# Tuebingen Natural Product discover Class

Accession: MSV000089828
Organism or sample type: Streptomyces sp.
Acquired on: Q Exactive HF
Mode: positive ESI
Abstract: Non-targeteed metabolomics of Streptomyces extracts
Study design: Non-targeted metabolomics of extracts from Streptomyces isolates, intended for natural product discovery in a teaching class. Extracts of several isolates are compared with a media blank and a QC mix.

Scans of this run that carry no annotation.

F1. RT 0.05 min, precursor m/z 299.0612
64.901	4
73.047	12
91.058	26
93.055	7
223.087	5
223.109	10
227.040	9
267.019	5
268.997	36
283.049	15
284.030	4
285.028	100
285.064	5
299.061	8

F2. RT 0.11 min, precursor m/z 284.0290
73.047	30
91.057	22
160.848	17
269.979	100

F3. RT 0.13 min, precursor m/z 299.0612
54.955	5
73.047	13
91.052	6
91.058	31
93.055	6
156.127	5
223.119	9
226.042	6
227.040	7
267.019	5
268.997	42
283.049	17
285.027	100
299.061	11

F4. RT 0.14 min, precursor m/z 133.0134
88.022	100
105.070	16

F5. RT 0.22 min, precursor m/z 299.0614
57.070	14
65.087	10
73.047	13
82.933	10
91.058	27
95.086	10
101.938	9
156.033	10
195.864	10
223.104	18
223.126	15
268.996	33
285.028	87
299.061	100

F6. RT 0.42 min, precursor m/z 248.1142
114.091	3
126.074	3
127.086	4
128.090	5
135.091	3
155.117	4
156.121	12
163.050	8
181.097	6
182.100	64
183.113	17
184.116	100
225.042	8
248.111	8

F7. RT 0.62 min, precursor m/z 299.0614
62.921	4
73.047	6
91.057	9
94.095	4
125.070	13
210.035	5
221.014	15
268.996	9
283.029	19
285.028	25
299.061	100

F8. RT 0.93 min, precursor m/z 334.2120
57.070	10
57.987	5
70.104	5
74.097	100
175.866	6
197.128	10
201.973	6
265.068	7
297.011	6

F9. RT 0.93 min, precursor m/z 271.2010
57.070	9
74.097	100
138.090	9
139.075	10
156.101	14
198.112	19
199.053	12
209.131	3
212.147	7
225.050	3
229.174	4

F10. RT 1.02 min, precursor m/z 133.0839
56.965	5
70.065	4
72.093	4
88.022	100
91.054	4
105.053	3
105.070	13
133.084	14

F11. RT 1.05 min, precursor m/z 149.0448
66.024	8
73.047	47
75.027	29
91.058	100
93.037	50
93.070	12
93.882	9
107.085	11
116.967	10
118.945	9
121.028	37
136.002	9
149.045	58

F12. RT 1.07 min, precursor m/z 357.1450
108.042	11
150.089	7
152.032	13
152.068	12
176.104	24
180.063	28
236.125	30
239.106	65
248.149	14
256.132	9
279.131	13
298.143	26
315.171	9
357.144	100

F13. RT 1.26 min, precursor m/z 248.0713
54.062	5
55.029	6
184.073	100
185.081	37
210.965	5
217.070	6
222.054	5
222.075	13
225.042	50
233.048	6
248.072	95

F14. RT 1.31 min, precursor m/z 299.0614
57.070	7
73.047	4
74.097	100
90.038	7
91.057	3
108.048	7
162.091	42
226.090	6
266.999	4
268.997	8
281.054	5
283.029	13
285.029	21
299.061	64

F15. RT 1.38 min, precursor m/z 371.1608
73.047	18
91.058	60
268.978	6
285.009	25
299.061	4
307.162	100
355.069	6
371.162	10

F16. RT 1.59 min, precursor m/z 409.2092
108.953	5
110.152	5
112.070	5
185.947	5
216.100	100

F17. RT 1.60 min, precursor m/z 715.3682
84.960	32
133.988	4
140.035	4
285.111	21
295.095	10
303.120	13
313.106	100
313.147	6
331.117	49
610.763	4

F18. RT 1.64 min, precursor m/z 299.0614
73.047	7
88.030	6
91.057	7
103.866	6
135.003	6
182.049	6
183.052	11
188.049	8
268.995	13
271.122	9
281.052	7
283.029	13
285.029	33
299.061	100

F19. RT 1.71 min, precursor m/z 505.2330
83.965	5
84.955	8
84.960	57
102.970	7
181.030	5
194.152	5
285.112	34
295.093	8
303.123	28
310.330	6
313.107	100
331.117	43
434.253	9

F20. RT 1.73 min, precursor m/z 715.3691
84.960	35
102.970	6
285.112	22
295.096	8
303.121	13
313.106	100
331.117	44
336.121	4

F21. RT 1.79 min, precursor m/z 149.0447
61.011	10
65.039	12
73.047	60
75.027	32
91.058	100
93.037	59
115.970	12
121.028	47
149.044	64

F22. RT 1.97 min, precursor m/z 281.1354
73.047	34
91.058	45
178.032	8
179.068	6
190.032	100
208.043	26
225.043	11
225.069	18
229.003	5
237.110	27
249.161	4
265.020	8
266.999	87
281.136	45

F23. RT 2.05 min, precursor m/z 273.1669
120.045	13
136.076	100
138.055	4
203.082	11
255.112	6
273.165	54

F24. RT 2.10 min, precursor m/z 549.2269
163.925	4
255.064	5
305.106	6
323.120	12
341.080	7
485.210	7
513.203	7
531.221	24
549.228	100

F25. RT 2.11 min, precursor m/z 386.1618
70.066	20
91.054	3
120.081	11
138.057	4
160.051	6
217.133	3
245.129	14
264.102	100
301.085	27
319.096	19

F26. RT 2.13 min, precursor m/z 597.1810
85.070	3
224.741	8
268.024	4
343.076	100
353.059	11
371.069	5
434.527	4
487.879	4
513.436	4
536.718	4
569.182	12

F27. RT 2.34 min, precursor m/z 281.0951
57.034	5
73.047	20
74.097	5
91.058	39
149.005	12
166.032	7
208.019	4
208.042	100
224.745	4
225.043	5
225.068	48
265.020	6
266.999	61
281.095	6

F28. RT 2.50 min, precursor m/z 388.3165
57.070	10
74.097	100
94.065	3
111.092	4
112.076	14
178.122	6
195.149	14
196.133	9
213.160	43
279.206	15
297.217	39

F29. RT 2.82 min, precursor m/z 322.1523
199.975	5
209.092	5
221.759	15
244.079	100
299.061	16
322.153	71

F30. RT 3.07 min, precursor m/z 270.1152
164.083	7
181.032	9
191.040	7
196.055	100
206.027	9
211.078	93
219.034	5
222.023	8
237.044	5
252.039	3
252.068	62
